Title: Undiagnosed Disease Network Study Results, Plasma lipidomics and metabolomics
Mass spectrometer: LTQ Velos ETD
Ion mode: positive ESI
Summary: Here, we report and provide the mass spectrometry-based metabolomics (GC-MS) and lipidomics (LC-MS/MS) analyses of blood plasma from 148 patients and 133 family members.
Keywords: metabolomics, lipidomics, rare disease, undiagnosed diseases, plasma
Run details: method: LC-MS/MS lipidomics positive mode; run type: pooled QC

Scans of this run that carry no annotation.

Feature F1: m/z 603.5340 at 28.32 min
135.0847|7, 149.1006|6, 163.0948|4, 245.2429|4, 247.2749|16, 263.2457|9, 265.2357|59, 319.2131|16, 321.3525|12, 339.2784|26, 341.3056|8, 529.4767|13, 547.6367|4, 603.5291|100

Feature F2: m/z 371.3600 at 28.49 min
147.1603|31, 161.1830|36, 162.1817|33, 204.2435|33, 216.2128|47, 230.2516|34, 234.2785|30, 243.2557|47, 244.2628|100, 258.2838|64, 259.2980|29, 260.3016|62, 274.3022|51, 288.3087|49

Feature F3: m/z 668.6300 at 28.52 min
108.9963|5, 114.8590|5, 148.0733|5, 189.9801|5, 212.8346|6, 259.9944|6, 283.2634|100, 305.2470|6, 311.2950|90, 369.2415|6, 439.6718|6, 582.2987|5, 650.6379|11, 668.6207|67

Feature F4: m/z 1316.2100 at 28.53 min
579.5504|48, 646.5332|21, 947.8199|51, 1186.1366|20, 1245.0577|56, 1248.2247|23, 1254.2709|21, 1267.8896|35, 1269.7028|36, 1276.3914|22, 1280.9274|22, 1286.9344|23, 1298.3204|76, 1299.2179|100

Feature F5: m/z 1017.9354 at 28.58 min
243.2456|3, 259.2147|2, 287.2321|3, 369.3454|100, 493.4744|8, 565.4925|7, 635.6059|2, 647.6019|26, 649.6047|59, 661.5996|2, 687.6250|2, 729.6683|4, 737.6844|4, 741.7874|2

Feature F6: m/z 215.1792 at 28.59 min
95.0763|11, 105.1430|27, 109.1245|6, 111.1421|5, 119.1087|60, 121.1289|34, 131.0869|9, 133.1052|100, 135.0919|20, 145.1410|44, 155.0846|2, 171.1916|2, 173.1805|49, 187.1421|77

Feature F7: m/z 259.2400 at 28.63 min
95.0780|22, 109.0937|21, 119.0867|15, 133.0612|45, 135.1101|16, 147.1146|82, 149.1331|29, 161.0891|39, 175.1073|43, 177.1626|23, 189.1586|40, 203.2077|100, 217.2485|16, 231.2117|15

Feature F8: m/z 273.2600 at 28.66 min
95.1183|24, 121.0839|20, 133.0704|24, 135.1315|28, 147.0993|79, 149.1611|25, 161.0976|90, 163.1412|31, 175.1346|37, 189.1003|57, 191.2310|26, 203.1345|60, 217.1913|100, 231.1678|27

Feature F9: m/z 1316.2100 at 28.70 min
417.1485|10, 767.5390|13, 1104.1295|16, 1256.2993|9, 1258.7007|9, 1262.8529|30, 1263.4839|13, 1267.2892|15, 1268.2067|54, 1280.0225|14, 1281.4766|21, 1298.1265|100, 1299.0564|72, 1299.7394|38

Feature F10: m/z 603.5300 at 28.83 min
135.1147|10, 149.1430|9, 151.1591|4, 163.1685|5, 165.1386|5, 247.2458|24, 263.2256|5, 265.2815|100, 319.2941|8, 321.3462|20, 339.3414|29, 341.3524|4, 529.5382|20, 547.5775|4

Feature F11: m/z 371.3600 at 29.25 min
147.1749|34, 161.1499|33, 190.2228|33, 204.2146|37, 216.2151|49, 230.2463|34, 234.2929|34, 243.2737|49, 244.2505|100, 258.2667|61, 259.2681|35, 260.2760|58, 274.2998|49, 288.2892|52

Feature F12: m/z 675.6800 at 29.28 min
305.2617|83, 306.2596|100, 307.2360|31, 369.3820|2, 370.3931|4, 524.1396|1, 657.4048|3, 658.5541|3

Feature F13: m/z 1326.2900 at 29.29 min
673.6367|92, 674.6086|67, 675.6378|100, 840.1022|37, 985.6637|18, 1066.2021|29, 1169.3453|26, 1172.9412|22, 1268.9396|18, 1278.1041|31, 1278.9921|19, 1295.0978|17, 1307.7761|18, 1308.4099|25

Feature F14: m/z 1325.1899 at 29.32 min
305.3003|29, 638.4437|21, 673.6531|56, 674.6739|73, 920.4109|28, 1010.2666|14, 1043.1553|48, 1137.1603|16, 1204.8575|27, 1266.0936|58, 1278.6777|17, 1282.8273|21, 1297.0656|14, 1307.2321|100

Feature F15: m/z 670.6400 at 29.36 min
283.2557|28, 284.3542|27, 303.2971|31, 311.3785|30, 312.3094|24, 313.3668|13, 369.3671|15, 370.4241|29, 371.3531|22, 425.4078|12, 532.4503|10, 652.6435|72, 653.5710|38, 670.6437|100

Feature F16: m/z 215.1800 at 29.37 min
109.1322|10, 117.0984|5, 119.1590|62, 121.1381|29, 131.1033|16, 133.0745|87, 135.1192|9, 145.1755|42, 147.1913|15, 159.1382|100, 169.1029|6, 173.1571|54, 187.2389|75, 197.1613|8

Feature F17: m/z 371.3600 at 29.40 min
147.1756|33, 149.1177|42, 161.1013|37, 162.1310|41, 204.1738|40, 216.1704|46, 234.2304|41, 243.2198|43, 244.2140|100, 258.2179|67, 259.2412|46, 260.2527|68, 274.2602|47, 288.2586|52

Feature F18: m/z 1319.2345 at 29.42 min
358.3228|11, 546.6421|14, 576.6376|14, 650.8599|18, 686.1071|12, 933.7534|11, 950.1932|26, 952.1164|11, 1234.5336|11, 1263.1451|14, 1265.1869|19, 1268.3403|11, 1301.1875|56, 1319.2247|100

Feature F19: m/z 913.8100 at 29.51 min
599.5979|5, 600.6143|9, 601.6194|2, 605.6457|5, 606.6406|11, 607.6322|3, 608.6507|5, 627.7574|45, 628.6600|100, 629.5676|29, 630.5556|46, 631.5536|4, 655.6374|5, 656.6345|15

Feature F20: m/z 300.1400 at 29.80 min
199.0846|57, 200.1799|40, 211.1498|9, 212.2587|9, 242.1491|9, 243.2752|9, 254.2022|13, 255.1163|9, 256.1056|10, 258.1959|14, 264.2029|8, 265.2722|8, 282.1771|89, 283.1821|100

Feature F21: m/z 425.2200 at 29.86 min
237.1716|7, 295.1685|12, 309.1447|6, 311.1866|5, 337.1982|9, 343.2216|6, 365.1827|100, 367.1502|11, 379.3236|8, 381.2751|6, 389.2771|7, 406.3491|11, 407.3062|53, 408.3082|21

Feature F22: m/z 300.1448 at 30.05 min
199.1521|59, 200.1290|39, 240.1775|22, 243.1565|7, 244.0962|15, 254.3093|10, 256.2116|11, 258.2137|13, 259.2033|11, 264.1160|20, 265.1975|6, 272.2823|13, 282.1781|92, 283.2068|100

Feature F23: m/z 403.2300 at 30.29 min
273.2063|1, 283.2697|100, 284.2728|24, 313.3347|1, 329.1751|18, 343.0490|2, 345.1861|1, 357.1550|1, 359.2740|1, 361.2755|2, 367.2154|1, 384.3018|5, 385.3076|10, 386.3047|2

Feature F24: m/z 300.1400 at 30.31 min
169.1365|10, 199.0432|63, 200.0425|43, 239.2314|11, 240.1670|18, 243.1777|11, 244.3037|7, 254.2475|14, 255.2248|8, 258.0949|13, 264.3131|14, 265.2831|10, 282.1734|78, 283.1429|100

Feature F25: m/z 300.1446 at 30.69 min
168.1775|10, 199.0859|45, 200.0919|39, 225.1727|10, 226.1593|9, 239.2635|7, 240.1460|16, 241.1722|9, 242.1230|13, 254.1237|10, 258.1854|13, 273.2906|9, 282.2090|96, 283.2242|100

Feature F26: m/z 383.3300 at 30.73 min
123.1106|10, 137.0657|9, 157.2023|9, 239.2540|9, 253.1745|20, 295.2318|21, 301.3535|9, 309.1877|12, 323.1664|35, 325.2276|17, 327.1027|24, 347.2402|10, 365.2858|100, 366.2275|13

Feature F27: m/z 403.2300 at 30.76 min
272.9876|3, 283.2738|100, 284.2335|24, 285.0139|1, 313.3185|2, 329.1048|28, 343.1107|4, 345.2289|2, 357.2518|1, 359.2439|1, 361.2318|3, 384.2484|5, 385.2671|14, 386.2048|3

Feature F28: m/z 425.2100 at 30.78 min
123.1162|6, 237.1458|6, 281.2430|7, 295.1738|13, 337.2110|8, 365.1519|100, 367.1419|12, 369.2574|7, 379.2904|7, 381.2683|6, 383.1853|7, 406.3136|15, 407.2728|52, 408.2660|25

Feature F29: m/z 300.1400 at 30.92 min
199.1109|60, 200.1350|36, 226.1919|8, 240.2070|21, 241.2398|13, 242.1459|13, 243.1549|12, 254.1422|13, 258.2232|12, 264.2233|14, 272.2007|12, 281.2609|6, 282.2456|87, 283.2715|100

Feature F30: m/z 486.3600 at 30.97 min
106.0498|66, 147.1160|52, 247.3008|48, 249.2391|62, 265.1412|100, 283.2291|55, 283.2596|78, 311.2975|69, 343.1266|84, 426.1974|48

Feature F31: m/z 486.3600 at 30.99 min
311.1844|5, 398.2665|12, 399.2405|100, 401.2468|14, 426.0213|26, 428.2254|10, 440.4555|6, 450.2485|5, 451.3020|8, 467.5687|14, 468.4548|50, 469.3070|52, 477.1881|6, 486.3581|57

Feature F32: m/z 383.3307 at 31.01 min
123.0730|8, 211.0916|8, 247.3026|9, 253.1721|17, 295.1818|17, 309.1913|9, 323.2083|26, 325.1917|9, 327.1832|22, 339.2468|7, 347.2904|10, 365.2022|98, 366.2146|11, 383.3254|100

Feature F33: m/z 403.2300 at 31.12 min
283.2638|100, 284.2672|24, 384.2288|6, 385.2316|2

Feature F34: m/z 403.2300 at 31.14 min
269.0895|1, 273.1597|2, 283.2752|100, 284.2672|24, 311.3537|1, 313.3770|2, 329.0849|26, 343.1197|3, 345.1415|2, 361.2327|3, 367.3376|2, 384.3711|5, 385.2719|13, 386.1725|3

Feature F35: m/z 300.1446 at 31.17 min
123.1170|8, 199.1239|39, 200.1357|38, 215.0629|6, 240.0907|12, 241.0688|9, 242.1400|10, 254.2889|9, 256.0980|6, 258.1732|15, 264.1313|6, 265.2491|5, 282.1049|80, 283.1116|100

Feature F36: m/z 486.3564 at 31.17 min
91.9922|64, 212.9646|58, 243.8411|72, 265.1432|83, 267.7560|51, 270.9569|75, 283.2653|100, 293.9486|62, 329.1458|62, 329.1641|59

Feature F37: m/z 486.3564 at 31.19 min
311.2614|7, 398.2647|7, 399.2655|100, 401.1552|17, 409.2639|4, 423.3487|5, 426.3047|15, 428.2201|12, 442.3150|5, 450.1621|8, 451.3327|12, 467.4703|11, 468.3715|61, 469.3042|50

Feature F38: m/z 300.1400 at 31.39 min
83.1060|8, 199.0695|61, 200.0913|33, 226.1735|10, 240.2251|30, 243.1422|9, 253.9148|15, 255.1041|9, 256.2450|10, 264.1734|8, 272.3109|11, 281.1548|14, 282.1700|76, 283.1528|100

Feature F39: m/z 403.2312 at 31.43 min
273.1911|2, 283.3374|100, 284.3083|24, 329.1877|25, 343.2525|3, 345.2489|2, 357.3888|1, 361.1607|3, 367.3549|1, 384.2739|5, 385.2730|13, 386.2153|3

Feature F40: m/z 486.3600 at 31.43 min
142.1247|56, 165.0918|59, 265.1429|100, 272.0989|54, 311.1507|50, 329.1743|95, 337.1631|79, 351.1776|75, 354.2037|56, 361.9172|54, 397.9709|61

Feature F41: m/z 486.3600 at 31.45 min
398.4399|7, 399.3164|100, 401.2469|18, 423.4172|6, 426.2632|15, 428.1907|10, 441.4919|5, 442.4545|7, 450.1719|9, 451.3162|12, 459.4211|4, 467.6557|13, 468.4466|48, 469.4232|42

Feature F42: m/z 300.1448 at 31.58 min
199.1817|48, 200.1838|27, 215.0872|6, 240.2031|19, 241.1829|10, 242.1674|11, 244.2650|8, 254.2705|17, 255.1546|6, 258.1698|13, 259.1140|8, 265.2573|6, 282.2537|86, 283.1940|100

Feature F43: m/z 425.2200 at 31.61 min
123.1387|6, 281.2702|6, 295.2008|12, 306.9941|6, 311.2296|6, 337.1572|8, 351.2685|6, 365.1920|100, 367.2648|11, 383.3173|6, 389.2878|7, 406.2642|12, 407.2895|53, 408.3049|21

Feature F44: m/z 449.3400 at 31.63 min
141.0242|14, 239.1339|10, 290.1710|12, 291.0769|17, 335.1353|42, 361.2291|15, 369.3798|9, 389.1148|51, 391.1629|25, 405.2090|13, 413.3324|12, 430.6601|15, 431.3759|100, 432.2810|26

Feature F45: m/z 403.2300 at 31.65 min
272.9293|2, 283.2957|100, 284.2940|22, 311.2611|1, 313.3721|2, 329.1204|26, 343.1789|2, 345.1196|2, 357.1486|1, 361.2307|3, 367.2462|2, 384.3130|5, 385.2515|11, 386.2124|3

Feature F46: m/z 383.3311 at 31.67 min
239.1870|10, 247.1804|10, 253.2088|20, 295.1321|16, 301.1917|9, 309.1865|7, 311.2284|8, 323.1003|33, 324.9480|14, 327.1698|31, 337.1335|11, 347.2452|8, 365.2259|100, 366.1978|14

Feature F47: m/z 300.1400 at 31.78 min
199.1024|62, 200.0992|42, 239.2787|8, 240.1720|29, 242.1748|9, 254.2409|7, 256.2086|6, 258.3217|8, 259.0847|11, 264.1640|6, 265.1999|8, 268.2217|7, 282.2204|76, 283.2193|100

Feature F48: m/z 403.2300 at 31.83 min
269.0538|1, 273.0828|2, 283.2667|100, 284.2573|22, 313.3788|1, 329.0981|28, 343.0461|4, 357.3897|1, 359.2302|1, 361.2383|4, 367.2709|2, 384.3246|6, 385.3159|11, 386.2024|2

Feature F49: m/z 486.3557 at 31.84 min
101.9085|61, 115.9667|65, 123.8475|60, 129.0906|64, 163.9447|63, 223.0897|65, 237.1127|62, 243.1498|64, 255.2307|91, 283.2642|100, 287.8813|66, 311.2855|62, 343.2305|69, 367.3530|78

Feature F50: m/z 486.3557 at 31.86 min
283.1912|4, 351.2545|4, 360.2269|3, 397.2905|4, 399.2349|100, 401.1092|11, 425.4194|6, 426.1875|13, 428.1504|12, 444.2189|3, 450.2971|5, 451.2565|8, 468.3328|43, 469.3861|44

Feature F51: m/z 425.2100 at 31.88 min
237.1013|6, 266.9798|6, 281.1415|7, 295.0998|9, 311.1823|6, 337.2160|8, 343.2395|6, 365.1675|100, 365.9013|6, 367.1526|12, 383.2124|6, 389.2056|10, 407.3140|44, 408.2718|20

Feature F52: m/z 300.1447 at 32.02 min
199.0797|67, 200.1660|40, 225.1625|8, 237.2106|7, 240.2313|29, 242.1866|8, 243.0972|10, 254.1946|14, 255.2611|9, 258.2690|19, 264.1529|13, 281.2529|11, 282.1729|78, 283.1500|100

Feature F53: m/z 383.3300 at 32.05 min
137.0424|8, 157.0497|8, 239.1815|9, 253.1112|15, 295.1121|14, 301.2804|10, 323.0809|24, 325.1124|11, 327.0722|21, 337.2808|10, 341.1573|7, 365.2468|78, 366.1416|10, 383.3264|100

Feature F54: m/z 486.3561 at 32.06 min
91.9770|46, 115.8906|39, 255.2299|52, 265.1413|84, 266.8302|46, 283.2643|100, 311.2949|82, 326.8639|53, 329.1728|94, 330.1172|47, 343.9648|48, 374.3255|41

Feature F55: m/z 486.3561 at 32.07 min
355.3847|4, 356.2458|4, 398.3824|5, 399.2902|100, 401.2841|17, 409.2863|4, 426.2806|15, 427.2191|5, 428.2817|13, 442.2606|7, 450.2475|9, 451.3987|7, 468.4091|45, 469.2991|55

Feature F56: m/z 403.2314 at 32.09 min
273.1677|2, 283.2671|100, 284.2666|25, 313.2791|1, 329.1031|29, 343.0454|4, 345.1167|2, 357.4278|1, 359.2509|1, 361.2953|3, 367.3442|2, 384.3251|5, 385.3126|12, 386.2010|4

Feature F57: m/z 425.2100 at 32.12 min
267.1808|5, 281.1094|5, 295.1041|11, 337.1630|6, 351.2166|6, 365.1422|83, 367.1329|10, 369.2196|6, 379.3534|6, 389.2372|5, 406.4173|12, 407.2664|37, 408.2428|18, 425.2040|100

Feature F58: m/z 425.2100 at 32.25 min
123.0973|5, 281.1407|5, 295.1629|11, 337.2173|10, 351.2789|6, 365.2312|100, 367.2670|10, 369.2079|5, 379.3328|5, 381.2748|7, 389.1147|9, 406.4215|13, 407.3201|44, 408.2854|21

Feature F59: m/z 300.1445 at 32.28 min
196.0950|7, 199.0387|65, 200.0787|40, 212.2002|10, 226.2070|10, 240.1388|23, 241.2454|8, 254.2321|17, 256.2223|10, 258.1919|7, 264.2049|12, 281.2953|8, 282.1822|77, 283.1490|100

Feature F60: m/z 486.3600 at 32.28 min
106.0502|100, 137.0607|66, 253.0620|68, 265.1455|70, 285.1809|66, 304.0509|67, 308.7826|67, 311.2917|97, 320.9578|77, 322.2216|66, 329.1762|92, 351.1822|92, 426.2870|76, 464.0658|74

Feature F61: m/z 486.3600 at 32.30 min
311.2687|6, 369.3743|6, 399.2886|100, 401.1798|17, 409.0298|6, 426.2207|21, 428.2690|11, 441.2520|6, 442.2307|6, 450.2374|6, 451.3161|13, 467.6574|12, 468.3821|40, 469.2798|54

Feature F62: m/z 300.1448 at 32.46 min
199.1061|59, 200.0999|41, 240.2083|14, 241.0902|7, 242.0139|12, 243.2184|9, 254.2984|13, 258.1491|22, 263.9097|10, 269.2106|7, 272.3003|11, 281.1956|9, 282.1798|87, 283.1586|100

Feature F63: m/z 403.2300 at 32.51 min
255.1777|1, 273.1123|3, 283.2714|100, 284.2746|24, 329.1568|28, 343.1359|4, 345.2091|2, 357.3908|1, 359.1823|1, 361.2434|4, 367.2583|2, 384.2862|5, 385.2690|12, 386.1931|3

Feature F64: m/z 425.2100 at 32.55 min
237.1818|8, 239.0487|6, 267.1632|5, 281.2208|7, 295.1117|12, 337.2715|8, 343.2379|6, 365.2013|100, 367.1122|11, 379.0802|7, 389.4460|5, 406.4164|12, 407.2698|48, 408.2503|20

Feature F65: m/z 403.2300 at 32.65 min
283.2639|100, 284.2673|22, 384.2291|6, 385.2329|1

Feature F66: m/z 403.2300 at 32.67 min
269.1118|1, 273.1300|3, 283.2822|100, 284.3021|22, 313.3334|2, 329.1597|26, 343.1734|3, 345.0667|2, 357.1918|2, 359.2536|2, 361.2122|3, 384.2872|6, 385.2474|11, 386.1509|2

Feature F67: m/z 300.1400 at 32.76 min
199.0863|46, 200.0846|35, 211.2607|6, 226.1970|7, 240.1340|26, 241.1029|8, 242.0323|12, 243.2275|7, 254.2531|14, 258.1666|10, 258.8983|7, 265.1579|7, 282.1896|91, 283.1367|100

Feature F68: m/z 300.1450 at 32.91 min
95.0742|6, 123.1626|7, 199.1373|51, 200.0706|41, 240.1626|34, 242.0823|7, 243.2289|10, 254.2825|18, 256.2365|6, 259.0899|10, 264.2730|7, 265.2166|10, 282.2065|99, 283.1341|100

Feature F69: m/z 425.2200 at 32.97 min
237.0704|5, 281.2282|6, 293.1901|5, 295.1006|10, 325.0536|4, 337.1958|8, 343.1460|5, 351.1829|7, 365.1655|100, 367.1508|12, 383.1562|5, 389.2956|6, 407.3082|38, 408.2819|20

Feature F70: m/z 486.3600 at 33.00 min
354.2471|5, 399.1993|100, 401.2321|12, 425.3278|5, 426.2431|25, 427.1371|8, 428.2540|13, 442.2206|6, 444.1534|5, 450.2432|8, 451.2978|12, 467.5584|8, 468.3919|48, 469.3177|41

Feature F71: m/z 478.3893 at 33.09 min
365.2660|11, 392.9860|14, 415.0757|13, 418.0138|46, 419.0999|31, 420.1238|23, 421.1641|21, 433.4975|10, 443.2853|27, 459.5527|32, 460.3397|81, 461.2455|100, 469.3540|10, 478.3944|70

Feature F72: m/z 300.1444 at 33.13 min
199.1501|61, 200.1783|29, 226.1695|11, 240.1701|23, 242.1155|10, 243.1920|9, 244.2846|7, 254.2796|17, 256.0771|7, 258.1659|11, 264.2041|14, 272.1539|7, 282.2190|62, 283.1794|100

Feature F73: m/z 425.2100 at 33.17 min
281.2410|7, 295.2434|12, 309.2342|5, 311.1895|4, 337.2327|9, 351.3314|4, 364.3282|5, 365.2120|100, 367.2798|11, 369.2888|4, 389.2776|7, 406.3423|12, 407.2913|46, 408.3512|16

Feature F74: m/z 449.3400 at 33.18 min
141.1418|15, 142.1089|12, 290.2383|12, 291.1808|17, 335.2162|38, 361.3236|11, 369.3966|10, 389.1799|38, 391.2687|17, 405.2874|14, 413.3414|10, 431.2192|100, 432.2234|25, 449.3449|81

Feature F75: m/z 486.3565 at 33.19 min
181.0834|37, 255.2323|61, 279.3293|38, 283.2643|100, 311.2965|60, 329.1703|41, 343.1254|47, 347.3114|31, 348.9283|42, 352.0585|37, 367.3550|36, 391.8983|34, 415.2393|40, 480.3828|40

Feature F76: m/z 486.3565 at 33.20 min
329.2331|4, 398.3195|5, 399.3409|100, 401.1265|17, 404.2926|4, 412.1840|5, 426.0515|25, 427.1269|6, 428.2646|10, 450.1468|5, 451.2076|12, 467.4464|12, 468.3057|54, 469.2865|53

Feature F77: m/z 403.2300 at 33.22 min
273.0811|2, 283.2835|100, 284.2938|25, 286.3315|1, 313.2693|2, 329.1570|27, 343.0557|5, 345.2103|1, 357.3509|1, 361.3094|3, 367.2384|2, 384.4525|6, 385.3092|10, 386.1458|3

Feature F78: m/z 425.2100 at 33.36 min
237.0953|6, 251.1433|6, 281.1926|8, 295.2319|9, 337.1398|10, 351.1861|9, 365.2025|100, 367.1620|10, 379.1647|9, 383.0882|8, 389.3490|6, 406.4224|14, 407.3236|53, 408.3088|24

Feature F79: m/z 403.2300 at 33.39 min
255.2447|1, 273.1198|2, 283.2970|100, 284.2997|24, 329.1599|27, 343.1759|3, 345.1584|2, 357.3688|1, 359.1818|1, 361.2758|3, 366.7921|1, 384.3862|6, 385.2913|12, 386.2063|4

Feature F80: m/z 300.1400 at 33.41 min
199.1114|64, 200.0558|27, 216.2528|5, 226.2024|6, 240.1146|27, 242.2225|10, 244.1085|7, 254.2888|12, 256.0397|7, 258.9904|7, 264.1528|12, 273.1589|8, 282.1981|79, 283.2370|100

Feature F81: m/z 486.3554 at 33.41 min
109.1017|65, 133.0876|74, 148.1281|61, 193.9063|65, 274.3380|67, 283.2647|100, 329.1715|95, 351.1798|89, 380.1394|63, 413.1026|58

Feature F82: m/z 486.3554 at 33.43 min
283.3297|5, 398.3731|8, 399.2734|100, 401.1537|14, 425.2514|7, 426.1710|16, 428.1505|14, 441.3426|7, 442.1888|6, 451.3463|7, 467.6987|14, 468.3391|46, 469.3100|43, 477.8510|6

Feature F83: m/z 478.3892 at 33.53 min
337.2215|10, 393.1143|15, 415.2557|11, 418.2525|33, 419.2116|21, 420.2436|11, 421.2116|18, 435.2103|9, 436.2401|11, 442.1669|12, 443.2478|27, 459.7310|23, 460.4736|74, 461.3259|100

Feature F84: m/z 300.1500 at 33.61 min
199.0694|58, 200.1069|38, 240.0974|24, 241.2166|16, 242.1096|8, 243.2649|8, 254.2081|16, 256.2523|8, 258.2169|12, 259.0613|13, 265.2441|8, 281.1794|6, 282.1775|84, 283.1711|100

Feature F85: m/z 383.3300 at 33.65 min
123.0500|10, 157.1382|9, 239.1449|9, 247.2332|9, 253.2219|18, 267.0367|10, 295.2513|21, 301.3125|10, 323.2349|29, 325.2224|16, 327.0786|27, 337.2870|9, 365.3334|100, 366.3354|13

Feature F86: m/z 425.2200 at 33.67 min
237.1854|4, 251.2088|4, 267.1795|5, 281.1660|4, 295.0891|6, 337.1673|5, 365.1895|69, 367.1428|10, 369.2779|4, 383.2258|5, 406.3213|8, 407.2618|37, 408.3047|13, 425.2244|100

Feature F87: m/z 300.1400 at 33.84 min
97.1079|8, 199.1244|68, 200.1089|41, 226.2123|8, 240.2756|23, 244.2115|8, 253.9956|16, 256.1882|11, 258.2285|11, 264.0289|12, 272.2782|9, 281.2520|11, 282.2104|90, 283.1748|100

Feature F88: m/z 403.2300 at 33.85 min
273.1191|2, 283.2703|100, 284.2652|26, 313.2644|2, 329.1122|30, 343.1389|4, 345.0386|2, 357.4223|1, 359.2709|2, 361.2751|3, 367.2448|2, 384.3080|6, 385.2443|13, 386.2079|3

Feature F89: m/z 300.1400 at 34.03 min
199.0498|62, 200.1050|36, 226.2353|6, 239.1852|6, 240.1490|25, 241.1830|7, 242.0799|8, 254.1894|16, 255.3150|7, 258.1423|15, 259.0254|10, 264.0162|18, 282.1800|75, 283.1434|100
